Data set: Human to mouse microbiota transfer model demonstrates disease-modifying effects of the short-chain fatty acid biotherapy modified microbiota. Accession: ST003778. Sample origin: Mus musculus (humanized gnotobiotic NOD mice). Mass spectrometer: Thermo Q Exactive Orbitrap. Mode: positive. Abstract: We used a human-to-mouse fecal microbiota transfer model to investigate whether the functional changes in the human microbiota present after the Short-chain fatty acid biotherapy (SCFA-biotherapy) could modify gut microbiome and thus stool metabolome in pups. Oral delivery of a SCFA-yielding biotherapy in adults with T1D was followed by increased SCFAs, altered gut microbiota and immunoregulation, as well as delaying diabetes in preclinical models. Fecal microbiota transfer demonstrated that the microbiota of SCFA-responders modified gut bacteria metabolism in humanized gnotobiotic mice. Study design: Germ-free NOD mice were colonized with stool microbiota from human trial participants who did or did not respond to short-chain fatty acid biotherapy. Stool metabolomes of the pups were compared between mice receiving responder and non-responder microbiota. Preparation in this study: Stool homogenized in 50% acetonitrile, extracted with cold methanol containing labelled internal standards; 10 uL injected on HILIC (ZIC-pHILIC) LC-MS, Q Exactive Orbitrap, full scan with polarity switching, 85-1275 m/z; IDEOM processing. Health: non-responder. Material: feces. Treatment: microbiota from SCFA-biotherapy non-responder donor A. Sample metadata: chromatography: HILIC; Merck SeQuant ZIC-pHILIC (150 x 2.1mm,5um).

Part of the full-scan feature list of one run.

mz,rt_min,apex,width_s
359.1622,12.51,1.4e6,15
199.0704,12.51,1.1e6,48
263.1242,12.53,1.4e6,13
229.0809,12.53,1.3e6,36
351.1552,12.53,1.2e6,22
295.1237,12.56,3.1e6,27
367.1504,12.56,2.7e6,24
273.0021,12.56,2.1e6,15
201.0877,12.56,2.0e6,43
366.1304,12.56,1.3e6,7
234.1451,12.56,1.1e6,26
203.0860,12.56,1.1e6,16
245.1498,12.56,1.1e6,32
289.1391,12.57,3.0e6,26
317.1040,12.57,1.6e6,24
349.1607,12.57,1.5e6,39
430.1948,12.57,1.2e6,33
280.1184,12.57,1.1e6,33
566.1592,12.57,1.1e6,12
440.1763,12.57,1.1e6,12
116.0594,12.59,3.8e6,4
219.1069,12.59,1.2e6,36
361.2074,12.59,1.1e6,18
168.0658,12.60,1.2e6,19
176.1285,12.62,2.7e6,14
391.1216,12.62,2.7e6,37
565.1559,12.62,2.6e6,24
246.0374,12.62,1.7e6,19
255.1071,12.63,4.6e6,39
475.3260,12.63,4.2e6,109
379.1710,12.63,3.1e6,18
229.1551,12.63,2.4e6,15
224.0556,12.63,2.0e6,17
427.2443,12.63,1.9e6,9
121.0813,12.63,1.4e6,12
386.1663,12.65,4.7e6,27
327.1554,12.65,2.4e6,38
200.0274,12.65,2.4e6,9
244.1296,12.65,1.8e6,20
299.1602,12.65,1.7e6,16
324.1156,12.65,1.7e6,15
338.0829,12.65,1.4e6,25
217.1552,12.65,1.2e6,11
117.0681,12.66,3.8e6,13
450.1238,12.66,3.7e6,22
268.0925,12.66,3.0e6,30
383.1540,12.66,2.7e6,24
162.0553,12.66,2.4e6,17
422.1657,12.66,1.3e6,28
160.0349,12.66,1.3e6,9
513.2678,12.66,1.2e6,28
257.1373,12.68,2.7e6,28
200.1763,12.68,2.7e6,20
284.0992,12.68,2.3e6,15
390.1877,12.68,1.9e6,13
247.1653,12.68,1.8e6,12
327.1914,12.68,1.8e6,7
362.1442,12.68,1.3e6,43
371.1814,12.68,1.2e6,14
138.0527,12.69,4.8e6,18
310.1500,12.69,1.8e6,24
322.1887,12.69,1.4e6,12
197.1008,12.71,2.6e6,12
331.1494,12.71,1.2e6,52
116.0641,12.72,5.4e6,5
287.1333,12.72,2.6e6,15
219.1344,12.72,1.8e6,21
421.1630,12.72,1.8e6,15
333.1781,12.72,1.2e6,17
173.0925,12.74,2.4e6,30
299.1362,12.74,2.1e6,16
272.1611,12.74,1.8e6,35
383.1798,12.74,1.1e6,14
215.1031,12.75,4.3e6,19
306.1379,12.75,2.2e6,31
210.0977,12.75,1.2e6,19
180.0871,12.77,5.7e6,14
375.1399,12.77,4.6e6,24
278.1540,12.77,1.3e6,15
411.2241,12.77,1.1e6,34
190.1443,12.78,5.3e6,11
198.0878,12.78,5.1e6,21
356.1556,12.78,3.9e6,33
340.1870,12.78,2.9e6,17
242.1139,12.80,5.3e6,18
365.1737,12.80,3.6e6,16
168.9464,12.80,2.6e6,65
361.1104,12.80,2.3e6,27
189.0876,12.80,2.2e6,13
248.1247,12.80,1.5e6,18
337.1612,12.80,1.3e6,34
427.1829,12.80,1.2e6,19
372.1418,12.80,1.2e6,28
259.0920,12.81,3.1e6,19
275.0745,12.81,2.0e6,78
308.1610,12.81,1.7e6,33
298.1148,12.81,1.5e6,32
270.1335,12.81,1.3e6,44
387.1740,12.81,1.1e6,34
398.1569,12.83,3.0e6,17
331.1146,12.83,2.4e6,20
309.1077,12.83,1.2e6,72
176.6031,12.83,1.2e6,7
315.1684,12.83,1.1e6,15
186.1130,12.85,3.3e6,16
265.1117,12.85,2.8e6,26
143.0818,12.85,2.2e6,16
215.0533,12.85,1.9e6,15
454.7340,12.85,1.3e6,10
308.0725,12.85,1.2e6,33
289.1258,12.85,1.1e6,12
210.1129,12.86,3.8e6,23
226.0823,12.86,1.9e6,14
261.1086,12.86,1.5e6,19
432.1486,12.86,1.5e6,18
399.1808,12.86,1.2e6,9
160.1082,12.88,4.7e6,15
288.2036,12.88,3.9e6,23
317.2187,12.88,3.7e6,16
344.1935,12.88,2.1e6,12
309.1443,12.88,1.4e6,4
418.1977,12.88,1.4e6,24
397.1611,12.88,1.3e6,28
249.1340,12.88,1.3e6,19
347.1809,12.88,1.3e6,21
397.1221,12.89,2.4e6,20
234.9182,12.89,1.9e6,27
322.6719,12.89,1.8e6,17
288.1442,12.89,1.4e6,53
426.2105,12.89,1.3e6,15
493.1738,12.89,1.1e6,30
315.1189,12.89,1.1e6,9
199.0832,12.91,3.5e6,20
329.0843,12.91,1.2e6,38
185.0540,12.91,1.2e6,17
256.1181,12.92,2.7e6,15
174.0877,12.92,2.2e6,14
160.1886,12.92,2.0e6,8
260.1972,12.92,1.8e6,20
382.1706,12.92,1.5e6,39
332.1479,12.92,1.3e6,25
250.0925,12.94,1.4e6,15
344.1549,12.94,1.4e6,10
492.1693,12.95,5.3e6,19
129.1024,12.95,1.9e6,18
287.0935,12.95,1.7e6,21
476.2363,12.95,1.3e6,17
329.1174,12.95,1.1e6,13
161.1309,12.97,4.9e6,12
391.1881,12.97,1.9e6,18
350.0964,12.97,1.8e6,14
417.1978,12.97,1.8e6,13
403.1817,12.97,1.6e6,25
414.1389,12.97,1.2e6,42
160.1515,12.98,4.3e6,12
470.1874,12.98,3.4e6,29
349.1113,12.98,1.8e6,35
399.1871,12.98,1.7e6,18
452.1760,12.98,1.3e6,35
146.1058,12.98,1.3e6,5
254.1388,12.98,1.2e6,32
204.1235,12.98,1.2e6,26
227.1393,12.98,1.1e6,31
227.0645,13.00,4.2e6,16
231.0978,13.00,2.4e6,79
160.1624,13.00,1.6e6,14
226.0454,13.00,1.3e6,9
100.0758,13.00,1.1e6,23
234.0779,13.01,4.2e6,60
364.1991,13.01,3.8e6,17
208.1185,13.01,2.8e6,25
214.1190,13.01,2.4e6,16
273.1076,13.01,1.9e6,20
332.1930,13.01,1.8e6,15
329.1707,13.01,1.8e6,19
309.1402,13.01,1.5e6,18
415.1761,13.01,1.5e6,8
155.0108,13.01,1.1e6,12
318.1164,13.03,3.4e6,15
218.1394,13.03,3.3e6,22
347.1248,13.03,2.4e6,35
289.1524,13.03,2.3e6,15
321.1484,13.03,2.2e6,41
352.1603,13.03,1.8e6,23
168.0637,13.03,1.5e6,13
319.1003,13.04,4.9e6,49
136.0760,13.04,4.0e6,18
231.1455,13.04,2.7e6,15
161.0922,13.04,2.5e6,17
345.0465,13.04,1.6e6,17
319.1622,13.04,1.4e6,23
88.0757,13.04,1.3e6,14
237.1239,13.04,1.2e6,17
202.1079,13.06,3.7e6,30
192.1089,13.06,3.4e6,15
296.1132,13.06,1.7e6,16
275.1360,13.06,1.6e6,17
147.0768,13.06,1.5e6,20
297.1189,13.06,1.4e6,25
381.1663,13.06,1.4e6,10
